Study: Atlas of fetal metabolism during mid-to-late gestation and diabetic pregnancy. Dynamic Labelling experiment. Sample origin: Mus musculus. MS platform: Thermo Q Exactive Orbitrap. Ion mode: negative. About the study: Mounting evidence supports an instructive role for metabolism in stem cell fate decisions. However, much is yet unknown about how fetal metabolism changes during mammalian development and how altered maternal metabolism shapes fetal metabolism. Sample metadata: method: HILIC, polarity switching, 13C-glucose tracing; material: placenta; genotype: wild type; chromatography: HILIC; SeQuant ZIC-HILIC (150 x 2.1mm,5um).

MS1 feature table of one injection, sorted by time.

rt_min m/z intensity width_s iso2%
10.62 208.0967 1.2e4 539 -
10.62 186.0772 9.6e3 45 -
10.68 85.0281 1.5e5 31 -
10.68 147.0285 1.1e5 17 -
10.68 340.9466 1.0e5 17 -
10.68 274.9754 9.3e4 17 -
10.68 217.0151 8.5e4 17 -
10.68 332.9594 6.9e4 17 -
10.68 293.9963 6.8e4 10 -
10.68 169.0104 6.2e4 17 -
10.68 380.9392 5.1e4 17 -
10.68 114.0175 4.9e4 14 -
10.68 354.9412 4.8e4 17 -
10.68 148.9818 4.3e4 14 -
10.68 376.9234 4.0e4 17 -
10.68 250.9567 3.8e4 17 -
10.68 154.9973 3.7e4 21 -
10.68 310.9778 3.7e4 14 -
10.68 356.9207 3.2e4 17 -
10.68 424.0260 2.6e4 14 -
10.68 236.9895 2.1e4 14 -
10.68 468.8926 2.0e4 17 -
10.68 103.0387 1.6e4 89 -
10.68 269.2115 1.4e4 498 -
10.68 116.0784 8.0e3 14 -
10.73 175.0235 8.8e4 17 -
10.73 230.9853 8.2e4 17 -
10.73 157.0129 5.2e4 14 -
10.73 402.0096 4.5e4 17 -
10.73 446.9108 3.8e4 17 -
10.73 503.9576 2.7e4 14 -
10.73 135.8934 1.4e4 28 -
10.73 146.9860 1.1e4 607 -
10.73 374.2436 1.0e4 141 -
10.73 149.0594 1.0e4 167 -
10.79 163.1116 7.9e3 48 -
10.85 304.0778 1.6e5 14 -
10.85 369.5887 1.3e5 14 -
10.85 134.8932 1.2e5 38 -
10.85 286.0673 9.6e4 14 -
10.85 360.9696 6.7e4 17 -
10.85 345.0078 4.7e4 17 -
10.85 762.1669 4.3e4 10 -
10.85 341.9977 4.0e4 17 -
10.85 234.8712 3.9e4 41 -
10.85 136.8903 3.9e4 38 -
10.85 237.8701 3.8e4 48 -
10.85 259.0217 3.1e4 24 -
10.85 239.8704 2.5e4 38 -
10.85 208.9334 2.4e4 48 -
10.85 168.9894 1.5e4 14 -
10.85 180.9248 1.4e4 58 -
10.85 220.8987 1.4e4 51 -
10.91 260.8916 4.1e4 34 -
10.91 246.0565 2.4e4 21 -
10.91 238.9094 2.0e4 28 -
10.91 615.0896 1.6e4 17 -
10.91 326.8505 1.0e4 113 -
10.96 166.9737 4.9e4 28 -
10.96 286.9331 4.0e4 28 -
10.96 308.9148 2.4e4 28 -
10.96 246.8971 2.1e4 52 -
10.96 330.8966 1.7e4 24 -
10.96 114.9567 1.3e4 618 -
10.96 145.0128 1.1e4 24 -
11.02 352.8606 1.2e4 65 -
11.02 452.8168 1.1e4 69 -
11.02 220.8861 9.9e3 103 -
11.08 201.1345 1.6e5 17 -
11.08 293.8979 1.7e4 164 -
11.08 253.9053 1.2e4 148 -
11.08 320.8738 1.1e4 106 -
11.08 253.0855 9.8e3 126 -
11.08 340.8761 7.3e3 21 -
11.14 416.8406 4.1e4 120 -
11.14 368.9980 3.3e4 17 -
11.14 220.9174 2.2e4 161 -
11.14 386.8455 1.5e4 109 -
11.19 244.9048 1.0e5 171 -
11.19 436.8429 2.7e4 113 -
11.19 286.0124 2.2e4 350 -
11.19 215.0548 9.2e3 45 -
11.19 522.8026 9.1e3 79 -
11.19 267.9571 8.0e3 17 -
11.19 426.8580 7.5e3 17 -
11.25 462.0654 6.9e4 14 -
11.25 230.5286 6.0e4 14 -
11.25 350.8691 5.9e4 123 -
11.31 204.9121 1.1e5 421 -
11.31 189.1233 4.5e4 21 -
11.31 161.0918 2.0e4 24 -
11.31 171.0736 1.5e4 24 -
11.31 313.9004 1.1e4 96 -
11.31 144.0652 7.3e3 58 -
11.31 201.9851 7.0e3 17 -
11.36 178.9327 2.2e4 450 -
11.36 204.0324 1.2e4 14 -
11.36 105.0543 9.4e3 154 -
11.36 200.1726 9.2e3 65 -
11.36 262.1441 7.8e3 21 -
11.42 497.0637 6.8e4 14 -
11.42 273.8824 5.5e4 126 -
11.42 402.9935 5.3e4 14 -
11.42 601.0071 4.3e4 14 -
11.42 274.8799 2.2e4 140 -
11.42 116.9315 1.6e4 62 -
11.42 229.9341 1.3e4 113 -
11.42 175.0235 1.2e4 24 -
11.42 110.9385 1.1e4 96 -
11.42 197.9017 1.1e4 41 -
11.48 114.9327 1.3e5 55 -
11.48 192.9102 1.1e5 55 -
11.48 196.9022 8.4e4 55 -
11.48 543.9634 8.4e4 14 -
11.48 442.0156 7.3e4 20 -
11.48 118.9255 6.1e4 55 -
11.48 99.9244 5.5e4 196 -
11.48 565.9452 5.3e4 17 -
11.48 176.8940 3.9e4 136 -
11.48 178.9018 3.4e4 120 -
11.48 587.9273 3.2e4 17 -
11.48 362.0495 2.7e4 14 -
11.48 138.9090 2.0e4 48 -
11.48 194.9121 1.4e4 41 -
11.48 270.8877 1.2e4 123 -
11.48 284.8665 1.2e4 41 -
11.48 103.0023 7.6e3 48 -
11.53 237.0983 1.6e4 14 -
11.53 359.8694 1.3e4 113 -
11.53 145.9822 1.3e4 161 -
11.53 177.9018 1.1e4 132 -
11.53 264.1597 8.6e3 92 -
11.59 343.8952 2.8e4 120 -
11.59 260.9284 1.7e4 335 -
11.59 426.9742 1.1e4 96 -
11.59 313.0138 7.1e3 48 -
11.65 277.9238 6.9e4 126 -
11.65 282.9102 1.2e4 140 -
11.65 178.0531 1.1e4 157 -
11.65 368.8820 1.1e4 92 -
11.65 236.9205 1.1e4 109 -
11.65 182.9301 9.3e3 24 -
11.65 269.1024 9.1e3 24 -
11.65 260.8791 8.7e3 48 -
11.65 298.8950 8.3e3 58 -
11.71 144.9740 3.7e4 116 -
11.71 166.0459 1.8e4 163 -
11.71 456.8337 1.8e4 106 -
11.71 166.0472 1.7e4 48 -
11.71 453.9506 1.2e4 106 -
11.71 450.8284 8.6e3 44 -
11.71 97.0281 7.5e3 31 -
11.76 140.9767 1.4e5 516 -
11.76 128.0703 6.7e4 21 -
11.76 187.1440 4.9e4 21 -
11.76 96.9869 1.7e4 496 -
11.76 196.9276 1.4e4 207 -
11.76 305.2147 1.0e4 89 -
11.82 312.9133 6.9e4 126 -
11.82 523.9378 2.1e4 116 -
11.82 244.8738 2.0e4 65 -
11.82 393.9555 2.0e4 171 -
11.82 118.9313 1.8e4 143 -
11.82 506.8298 1.7e4 109 -
11.82 210.0797 1.2e4 113 -
11.82 347.8849 8.6e3 34 -
11.82 207.9358 8.4e3 27 -
11.82 461.1585 8.4e3 65 -
11.82 197.9017 8.0e3 24 -
11.82 192.1018 7.6e3 65 -
11.82 281.1498 7.6e3 79 -
11.88 310.8767 8.8e4 171 -
11.88 440.8590 3.6e4 113 -
11.88 483.9456 3.3e4 112 -
11.88 589.9094 2.0e4 106 -
11.88 360.8869 1.8e4 112 -
11.88 131.0349 1.7e4 93 -
11.88 156.9538 1.7e4 129 -
11.88 177.0769 1.2e4 28 -
11.88 108.0553 9.6e3 51 -
11.88 151.0499 9.4e3 31 -
11.88 216.0877 8.6e3 21 -
11.88 152.0452 8.4e3 34 -
11.88 426.8579 8.3e3 58 -
11.88 216.9332 7.9e3 34 -
11.88 352.0027 7.6e3 20 -
11.94 377.9816 7.5e4 126 -
11.94 268.9236 6.7e4 123 -
11.94 417.9741 5.4e4 119 -
11.94 116.9321 1.8e4 106 -
11.94 194.9136 1.5e4 61 -
11.94 413.9585 1.4e4 167 -
11.94 284.8663 1.1e4 51 -
11.94 286.9243 1.0e4 99 -
11.94 434.8537 9.9e3 92 -
11.94 206.9102 9.7e3 106 -
11.94 229.9178 8.9e3 109 -
11.94 546.8227 8.4e3 34 -
11.94 253.9261 7.6e3 41 -
11.94 158.0809 7.4e3 41 -
